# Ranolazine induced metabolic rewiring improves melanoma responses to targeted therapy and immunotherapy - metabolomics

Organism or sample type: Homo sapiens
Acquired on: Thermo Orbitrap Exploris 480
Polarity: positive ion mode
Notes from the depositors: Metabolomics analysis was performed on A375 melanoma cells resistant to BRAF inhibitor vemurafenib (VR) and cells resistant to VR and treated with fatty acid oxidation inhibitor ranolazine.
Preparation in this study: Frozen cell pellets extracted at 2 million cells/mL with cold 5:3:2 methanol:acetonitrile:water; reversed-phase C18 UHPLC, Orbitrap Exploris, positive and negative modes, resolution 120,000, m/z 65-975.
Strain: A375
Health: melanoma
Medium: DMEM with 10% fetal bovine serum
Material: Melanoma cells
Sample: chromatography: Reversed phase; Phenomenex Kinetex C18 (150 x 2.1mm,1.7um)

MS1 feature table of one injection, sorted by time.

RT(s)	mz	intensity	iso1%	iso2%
1	143.959	4.8e5	-	-
1	172.006	2.2e5	-	-
1	72.937	7.5e4	-	-
1	255.196	6.6e4	-	-
2	180.990	8.8e5	-	-
2	111.968	6.2e5	-	-
2	328.915	5.2e5	-	-
2	142.959	3.7e5	-	-
2	305.899	3.7e5	-	-
2	181.988	3.7e5	-	-
2	285.893	3.2e5	-	-
2	183.986	3.2e5	-	-
2	107.020	3.0e5	-	-
2	172.977	2.4e5	-	-
2	157.974	2.4e5	-	-
2	318.887	1.7e5	-	-
2	246.862	1.7e5	-	-
2	286.892	1.7e5	-	-
2	78.500	1.2e5	-	-
2	141.955	1.2e5	-	-
2	201.991	1.2e5	-	-
2	67.996	1.2e5	-	-
2	210.468	1.1e5	-	-
2	112.029	9.9e4	-	-
2	143.963	9.8e4	-	-
2	177.980	8.7e4	-	-
2	158.972	8.4e4	-	-
2	277.860	8.1e4	-	-
2	300.921	7.0e4	-	-
2	118.029	6.7e4	-	-
2	153.993	6.4e4	-	-
2	318.792	4.3e4	-	-
2	144.982	9.3e5	-	-
2	90.007	9.1e5	-	-
2	105.520	7.6e5	-	-
2	140.962	4.8e5	-	-
2	146.980	4.8e5	-	-
2	90.005	4.4e5	-	-
2	110.520	3.2e5	-	-
2	109.522	3.1e5	-	-
